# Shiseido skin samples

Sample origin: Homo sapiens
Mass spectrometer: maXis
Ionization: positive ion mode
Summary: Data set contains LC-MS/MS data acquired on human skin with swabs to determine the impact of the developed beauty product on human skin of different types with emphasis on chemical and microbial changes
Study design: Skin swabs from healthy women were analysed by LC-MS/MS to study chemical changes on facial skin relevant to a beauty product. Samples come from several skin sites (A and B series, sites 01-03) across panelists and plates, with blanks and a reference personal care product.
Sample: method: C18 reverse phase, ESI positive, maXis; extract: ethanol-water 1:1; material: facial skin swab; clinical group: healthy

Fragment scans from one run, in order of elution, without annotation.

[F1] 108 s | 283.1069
  (263.1072;100)
  (239.1440;31)
  (264.1095;24)
  (193.0652;18)
  (269.0907;12)
  (89.0598;12)
  (278.9221;11)
  (239.1698;10)
  (196.0358;8)
  (205.0756;8)
  (263.1811;8)
  (267.1385;8)
  (260.8794;8)
  (265.1076;7)
  (263.8989;7)
  (263.1584;7)
  (234.9561;6)
  (130.0425;6)

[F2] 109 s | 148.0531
  (139.0506;100)
  (134.9720;20)
  (126.0436;17)
  (117.0366;16)
  (84.9593;10)
  (115.0036;10)
  (142.9969;7)
  (138.8171;3)

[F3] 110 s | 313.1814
  (101.0600;100)
  (313.1853;97)
  (239.1501;33)
  (151.0954;26)
  (145.0859;19)
  (207.1237;19)
  (254.1309;16)
  (133.0839;15)
  (219.0871;13)
  (268.8951;13)
  (245.1924;13)
  (146.0902;13)
  (243.0440;13)
  (275.8455;12)
  (298.1144;12)
  (163.0963;12)
  (274.0696;12)
  (184.1351;12)

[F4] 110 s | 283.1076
  (263.1078;100)
  (193.0668;77)
  (264.1060;63)
  (248.9616;37)
  (267.1530;27)
  (201.0393;26)
  (178.1235;24)
  (229.0609;23)
  (283.1113;23)
  (239.1441;21)
  (266.9463;21)
  (246.1298;21)
  (177.1080;17)
  (242.8880;16)
  (265.9005;12)
  (260.0670;5)

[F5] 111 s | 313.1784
  (133.0863;100)
  (101.0582;59)
  (145.0841;56)
  (207.1231;20)
  (276.9051;17)
  (269.1597;17)
  (151.0972;17)
  (209.1264;16)
  (184.1308;16)
  (237.0888;16)
  (116.0678;14)
  (166.0655;14)
  (195.1200;14)
  (201.0107;12)
  (281.0638;12)
  (311.1529;12)
  (89.0563;12)
  (294.9153;12)

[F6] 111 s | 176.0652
  (176.0680;100)
  (154.0564;25)
  (157.9992;11)
  (132.0433;7)
  (116.9750;6)
  (157.0007;5)
  (99.9472;4)
  (142.9792;3)
  (156.9606;2)
  (119.0357;2)

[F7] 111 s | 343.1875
  (101.0291;100)
  (183.1142;99)
  (102.0596;96)
  (107.0709;90)
  (211.1096;73)
  (163.0987;72)
  (222.0747;72)
  (329.9141;70)
  (110.0727;67)
  (262.1526;64)
  (132.1024;61)
  (239.1445;53)
  (307.3284;53)
  (219.1203;50)
  (306.9048;49)
  (281.1487;39)
  (308.8968;39)
  (167.0785;38)

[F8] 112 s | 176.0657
  (176.0691;100)
  (154.0554;21)
  (141.0489;7)
  (158.9701;6)
  (119.0395;5)
  (124.9997;5)
  (158.0025;5)
  (154.0972;3)
  (145.0188;3)
  (118.9988;3)
  (157.9662;3)
  (139.1116;2)
  (107.1185;1)
  (141.1146;1)

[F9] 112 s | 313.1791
  (207.1201;100)
  (101.0607;100)
  (133.0865;59)
  (89.0552;59)
  (107.0710;50)
  (251.1463;46)
  (225.1343;43)
  (151.0951;40)
  (195.1264;39)
  (145.0847;38)
  (254.9225;24)
  (91.0514;24)
  (278.9232;23)
  (163.0985;20)
  (86.1061;19)
  (177.1099;18)
  (264.9086;17)
  (303.9861;17)

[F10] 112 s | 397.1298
  (351.1308;100)
  (307.1048;14)
  (263.0794;12)
  (352.1343;10)
  (219.0557;5)
  (353.1284;3)
  (277.1021;2)
  (245.0623;2)
  (103.0742;2)
  (207.0530;2)
  (387.7269;2)
  (352.0798;2)
  (110.0716;2)
  (175.0283;2)
  (264.0844;1)
  (189.0480;1)
  (237.0619;1)
  (310.9034;1)

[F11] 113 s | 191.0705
  (174.9785;100)
  (160.0538;86)
  (143.9931;39)
  (172.9824;38)
  (145.0049;37)
  (188.9694;34)
  (172.9545;31)
  (125.9816;29)
  (182.0605;17)

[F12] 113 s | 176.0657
  (176.0691;100)
  (154.0557;20)
  (157.9995;3)
  (101.0609;3)
  (156.9625;3)
  (136.0681;2)
  (170.9600;2)
  (145.0161;2)
  (157.0798;2)

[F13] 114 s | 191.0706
  (162.0044;100)
  (160.0607;40)
  (154.0616;40)
  (132.0442;32)
  (180.0102;30)
  (145.0514;28)
  (124.9570;27)
  (138.0507;26)
  (172.9726;26)
  (166.9893;25)
  (107.9577;20)
  (109.8849;19)
  (144.9756;17)
  (167.9743;16)
  (169.9519;11)
  (174.9908;9)

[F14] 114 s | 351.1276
  (318.7700;100)
  (344.1725;97)
  (145.0128;97)
  (349.1840;91)
  (219.0342;88)
  (221.0824;85)
  (257.1486;81)
  (336.1098;79)
  (219.0509;78)
  (303.1779;75)
  (208.9372;74)
  (145.0697;72)
  (237.0730;70)
  (301.8997;69)
  (349.1386;68)
  (331.1938;67)
  (246.1270;66)
  (297.0771;66)

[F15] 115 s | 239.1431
  (239.1458;100)
  (89.0592;17)
  (223.1300;13)
  (182.0843;10)
  (133.0865;10)
  (177.1097;10)
  (180.1691;7)
  (199.0969;2)

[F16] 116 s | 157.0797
  (157.0818;100)
  (95.0856;10)
  (123.0779;10)
  (107.0507;4)
  (142.9810;1)

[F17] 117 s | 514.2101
  (235.0956;100)
  (506.2060;96)
  (148.0603;88)
  (211.1050;77)
  (102.0544;69)
  (267.1064;61)
  (500.7020;61)
  (508.2586;58)
  (308.1324;51)
  (409.1782;49)
  (264.1076;47)
  (183.1078;47)
  (239.1129;45)
  (503.7369;45)
  (505.1930;42)
  (101.0647;42)
  (505.2708;41)
  (150.0741;37)

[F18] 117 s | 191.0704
  (138.0420;100)
  (160.0581;82)
  (174.9718;34)
  (148.0549;28)
  (145.0213;21)
  (154.0561;19)
  (125.0335;19)
  (101.0598;16)
  (130.9985;16)
  (162.0050;16)
  (145.0533;16)
  (139.0294;6)
  (92.0771;4)
  (110.0622;4)

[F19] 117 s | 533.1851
  (507.5002;100)
  (366.3056;99)
  (400.6818;81)
  (522.4581;78)
  (351.0925;70)
  (496.8770;65)
  (313.1848;62)
  (326.2135;60)
  (384.1385;60)
  (459.1743;59)
  (431.8754;58)
  (498.9865;57)
  (80.9494;52)
  (173.0735;52)
  (134.0384;51)
  (217.0985;51)
  (521.9299;51)
  (190.0789;48)

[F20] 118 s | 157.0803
  (157.0837;100)
  (95.0864;11)
  (110.0708;5)
  (141.0707;4)
  (142.9878;4)
  (130.9777;3)
  (115.0831;1)
  (133.0874;1)

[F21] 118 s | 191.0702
  (191.0733;100)
  (162.0077;13)
  (169.0672;12)
  (125.0347;11)
  (160.0555;8)
  (172.9459;6)
  (166.0078;6)
  (161.0528;6)
  (106.0282;6)
  (144.0990;6)

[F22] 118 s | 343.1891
  (327.2004;100)
  (157.0808;80)
  (233.0935;75)
  (281.1602;74)
  (155.0744;73)
  (101.0604;72)
  (211.1057;70)
  (276.8645;68)
  (173.0528;68)
  (314.0780;59)
  (99.0468;58)
  (337.2219;57)
  (207.1472;55)
  (268.8572;54)
  (336.1224;54)
  (221.1360;53)
  (324.1909;50)
  (319.0939;47)

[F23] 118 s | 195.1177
  (176.9779;100)
  (176.0713;68)
  (195.1214;42)
  (89.0658;31)
  (176.9328;30)
  (134.0845;26)
  (151.0981;26)
  (179.0973;25)
  (133.0863;22)
  (193.0694;22)
  (177.0094;19)
  (159.9659;19)
  (175.1131;18)
  (179.1404;7)

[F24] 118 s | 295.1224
  (249.1548;100)
  (166.0874;62)
  (271.1660;58)
  (276.1694;58)
  (248.0309;51)
  (282.0670;45)
  (116.0737;44)
  (287.1416;39)
  (120.0802;35)
  (199.0586;33)
  (136.0783;30)
  (293.1544;29)
  (278.1406;26)
  (194.9097;23)
  (250.1595;22)
  (173.0503;21)
  (149.0552;21)
  (276.0240;14)

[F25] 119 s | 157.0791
  (157.0824;100)
  (120.9804;12)
  (141.0897;7)
  (133.0506;6)
  (142.9808;6)
  (123.0768;5)
  (147.9883;3)
  (95.0826;3)
  (102.9802;1)

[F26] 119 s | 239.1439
  (116.0790;100)
  (195.1174;95)
  (188.9359;93)
  (97.0724;85)
  (133.0861;81)
  (89.0584;75)
  (211.0421;71)
  (168.0579;67)
  (223.1151;67)
  (207.0845;20)
  (126.0449;18)

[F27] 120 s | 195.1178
  (176.9795;100)
  (176.0713;96)
  (133.0814;58)
  (89.0567;52)
  (154.0564;40)
  (151.0926;29)
  (105.0687;26)
  (113.9652;19)
  (179.0779;15)

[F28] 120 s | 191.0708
  (144.1005;100)
  (191.0746;85)
  (160.0562;65)
  (126.0471;45)
  (172.9550;37)
  (138.0498;30)
  (105.9599;28)
  (166.9619;26)
  (145.0483;26)
  (143.9972;25)
  (156.0613;21)
  (163.0148;18)
  (175.0280;18)
  (156.9710;16)
  (188.1465;12)
  (84.9574;12)
  (126.1183;5)

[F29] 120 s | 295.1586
  (249.1593;100)
  (235.1437;54)
  (76.0390;44)
  (283.0888;40)
  (264.0467;38)
  (275.0590;34)
  (236.1508;31)
  (248.9096;29)
  (252.9506;29)
  (248.1547;28)
  (236.2550;10)
  (86.0936;10)

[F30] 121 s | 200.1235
  (154.1212;100)
  (200.1271;87)
  (95.0842;19)
  (155.1238;18)
  (112.1105;15)
  (176.9802;5)
  (154.1544;4)
  (182.9763;4)
  (113.9640;3)
  (134.9389;3)
  (173.1328;3)
  (158.1198;3)
  (182.1039;2)
  (184.9705;2)
